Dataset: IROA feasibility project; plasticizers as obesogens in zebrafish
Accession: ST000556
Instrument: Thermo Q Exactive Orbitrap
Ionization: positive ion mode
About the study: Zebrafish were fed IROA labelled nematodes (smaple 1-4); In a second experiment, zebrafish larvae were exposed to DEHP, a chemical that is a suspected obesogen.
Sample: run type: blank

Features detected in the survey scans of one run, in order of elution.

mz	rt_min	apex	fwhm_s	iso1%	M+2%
222.170	9.37	1.0e5	3	-	-
90.505	9.37	7.2e4	19	-	-
135.554	9.37	4.8e4	5	-	-
229.083	9.37	3.5e4	4	-	-
99.506	9.37	2.5e4	7	-	-
145.061	9.37	1.9e4	3	-	-
111.055	9.37	1.9e4	29	-	-
144.559	9.37	1.1e5	3	-	-
156.067	9.37	1.0e5	3	-	-
90.507	9.37	6.0e4	13	-	-
171.005	9.37	4.4e4	281	-	-
223.093	9.37	2.3e4	5	-	-
234.169	9.37	1.8e4	3	-	-
89.107	9.37	1.8e4	5	-	-
201.112	9.38	7.7e4	4	8	-
81.014	9.38	1.9e4	3	-	-
161.059	9.38	1.6e4	4	-	-
256.168	9.38	5.4e4	3	21	-
245.137	9.38	3.4e4	2	-	-
83.517	9.39	7.0e4	3	-	-
70.514	9.39	3.3e4	4	-	-
152.036	9.39	1.7e4	3	-	-
102.028	9.40	6.1e4	3	-	-
83.037	9.40	5.7e4	5	-	-
126.005	9.40	1.7e4	8	-	-
83.536	9.41	7.2e4	27	-	-
251.125	9.41	3.1e4	3	-	-
99.014	9.41	6.9e4	8	-	-
211.169	9.41	5.9e4	2	-	-
103.507	9.41	2.3e4	2	-	-
83.517	9.42	7.4e4	3	-	-
108.536	9.43	8.9e4	1	-	-
108.518	9.43	4.6e4	1	-	-
91.542	9.43	2.8e4	2	-	-
109.515	9.43	2.3e4	1	-	-
112.037	9.43	1.8e4	1	-	-
199.169	9.43	1.6e4	8	-	-
102.062	9.43	9.9e4	4	-	-
245.137	9.44	3.2e4	2	-	-
230.140	9.44	2.0e4	4	-	-
73.532	9.45	6.2e4	2	-	-
171.138	9.45	2.8e4	2	-	-
83.517	9.45	6.7e4	2	-	-
267.120	9.45	2.2e4	3	-	-
70.514	9.46	3.9e4	3	-	-
102.028	9.46	6.4e4	5	-	-
130.509	9.46	5.5e4	184	-	-
103.526	9.46	2.1e4	1	-	-
390.253	9.46	1.7e4	3	-	-
90.548	9.47	7.2e4	2	-	-
90.008	9.47	1.8e4	2	-	-
384.295	9.47	1.0e5	5	19	-
183.101	9.47	2.8e4	8	-	-
367.269	9.48	7.2e4	4	21	-
389.251	9.48	6.9e4	5	-	-
83.037	9.48	6.1e4	5	-	-
81.014	9.48	2.7e4	5	-	-
82.519	9.48	2.6e4	10	-	-
216.159	9.48	2.5e4	2	-	-
345.225	9.48	9.9e4	2	18	-
90.507	9.48	6.4e4	6	-	-
155.059	9.49	4.4e4	6	-	-
212.603	9.49	3.4e4	5	-	-
239.125	9.49	6.2e4	6	-	-
82.019	9.49	3.7e4	2	-	-
99.080	9.49	2.1e4	10	-	-
367.209	9.49	2.0e4	5	-	-
184.114	9.50	8.1e4	4	-	-
175.057	9.50	3.2e4	3	-	-
142.505	9.50	1.9e4	4	-	-
203.111	9.50	1.8e4	4	-	-
441.244	9.50	2.7e4	2	-	-
309.205	9.51	1.9e4	3	-	-
146.499	9.51	1.8e4	7	-	-
90.503	9.52	7.6e4	6	-	-
327.217	9.52	5.9e4	3	28	-
100.533	9.52	2.0e4	5	-	-
73.532	9.52	7.0e4	6	-	-
141.091	9.53	7.3e4	8	-	-
291.194	9.53	2.6e4	3	-	-
277.141	9.53	1.7e4	2	-	-
134.991	9.54	1.6e4	3	-	-
181.122	9.54	2.3e4	10	-	-
214.122	9.55	4.0e4	3	-	-
88.509	9.56	1.9e4	4	-	-
221.114	9.56	1.8e4	4	-	-
90.548	9.56	7.8e4	9	-	-
82.519	9.56	2.2e4	6	-	-
207.123	9.57	2.4e4	4	-	-
83.517	9.57	6.8e4	5	-	-
70.514	9.58	4.1e4	20	-	-
130.159	9.59	4.6e4	3	-	-
227.127	9.59	2.2e4	3	-	-
100.011	9.60	2.0e4	9	-	-
174.185	9.60	1.1e5	2	11	-
90.549	9.60	6.9e4	4	-	-
83.517	9.60	6.9e4	1	-	-
83.037	9.60	5.1e4	7	-	-
240.193	9.61	8.9e4	2	14	-
113.017	9.61	5.1e4	237	-	-
123.080	9.62	3.4e4	11	-	-
73.532	9.62	6.2e4	4	-	-
179.106	9.62	3.4e4	3	-	-
205.083	9.62	3.1e4	4	-	-
99.558	9.62	2.0e4	11	-	-
197.116	9.62	1.7e4	3	-	-
109.042	9.63	5.7e4	157	-	-
169.086	9.63	1.8e4	4	-	-
295.150	9.63	2.1e4	2	-	-
223.169	9.64	2.9e4	4	-	-
99.014	9.65	7.0e4	8	-	-
367.208	9.65	1.9e4	2	-	-
345.225	9.66	5.8e4	2	17	-
90.507	9.66	7.0e4	8	-	-
83.517	9.66	6.7e4	3	-	-
167.575	9.66	1.7e4	7	-	-
116.015	9.66	1.6e4	2	-	-
161.096	9.67	9.6e4	3	-	-
177.113	9.67	2.0e4	8	-	-
90.008	9.67	1.6e4	4	-	-
103.037	9.68	6.3e4	94	-	-
102.006	9.68	8.9e4	4	-	-
118.046	9.68	1.7e4	6	-	-
90.505	9.69	7.3e4	10	-	-
83.517	9.69	7.2e4	1	-	-
82.518	9.69	2.3e4	5	-	-
89.008	9.69	1.9e4	1	-	-
116.052	9.69	1.7e4	8	-	-
252.090	9.69	1.9e4	11	-	-
293.135	9.70	2.3e4	2	-	-
155.106	9.70	1.1e5	19	-	-
91.528	9.70	3.1e4	21	-	-
221.115	9.70	1.8e4	6	-	-
183.065	9.70	1.6e4	3	-	-
83.517	9.70	6.9e4	2	-	-
214.122	9.70	6.0e4	4	-	-
125.096	9.70	4.7e4	11	-	-
295.150	9.70	3.8e4	3	-	-
109.101	9.71	7.8e4	18	7	-
143.106	9.71	5.8e4	5	-	-
137.096	9.71	2.1e4	20	-	-
269.135	9.71	1.7e4	6	-	-
111.080	9.71	2.2e4	5	-	-
165.054	9.71	2.1e4	2	-	-
157.122	9.72	3.4e4	5	-	-
198.127	9.72	3.2e4	5	-	-
255.156	9.72	1.4e5	4	14	-
176.106	9.72	6.1e4	3	-	-
250.200	9.72	3.9e4	3	-	-
293.171	9.72	2.4e4	6	-	-
147.062	9.73	1.2e5	16	-	-
156.067	9.73	1.9e4	4	-	-
253.141	9.73	2.4e4	5	-	-
81.502	9.73	1.7e4	12	-	-
209.153	9.74	1.6e4	2	-	-
83.038	9.74	4.5e4	2	-	-
135.554	9.74	4.5e4	12	-	-
147.564	9.74	2.2e4	10	-	-
90.506	9.74	6.4e4	2	-	-
184.123	9.74	5.3e4	45	-	-
91.524	9.75	9.0e4	22	-	-
90.548	9.75	7.2e4	16	-	-
83.517	9.75	6.5e4	3	-	-
73.532	9.76	6.7e4	6	-	-
90.506	9.76	6.5e4	1	-	-
167.107	9.76	2.2e4	6	-	-
110.522	9.77	1.4e5	297	-	-
211.169	9.77	2.0e4	2	-	-
89.008	9.77	1.9e4	5	-	-
149.059	9.78	6.5e4	3	-	-
211.096	9.78	6.3e4	2	9	-
141.127	9.78	3.2e4	6	-	-
251.162	9.78	2.8e4	3	-	-
102.063	9.79	6.8e4	2	-	-
73.532	9.79	6.6e4	7	-	-
83.517	9.79	7.4e4	1	-	-
102.028	9.79	5.7e4	2	-	-
77.998	9.79	4.1e4	10	-	-
92.024	9.80	2.3e4	3	-	-
188.201	9.80	1.8e4	1	-	-
293.136	9.80	1.7e4	5	-	-
108.536	9.81	9.3e4	1	-	-
99.014	9.81	7.8e4	35	-	-
99.557	9.81	3.8e4	3	-	-
112.037	9.81	3.1e4	1	-	-
253.142	9.81	2.9e4	3	-	-
108.518	9.81	2.9e4	3	-	-
97.028	9.81	2.3e4	2	-	-
91.542	9.81	2.2e4	5	-	-
111.070	9.81	2.0e4	2	-	-
104.507	9.81	1.8e4	2	-	-
197.117	9.81	4.5e4	3	-	-
215.127	9.81	3.3e4	3	-	-
114.026	9.81	1.7e4	3	-	-
90.507	9.82	7.4e4	8	-	-
95.044	9.82	1.1e5	273	-	-
90.550	9.82	6.7e4	3	-	-
83.517	9.83	6.3e4	1	-	-
83.037	9.83	4.4e4	6	-	-
186.109	9.83	2.1e4	3	-	-
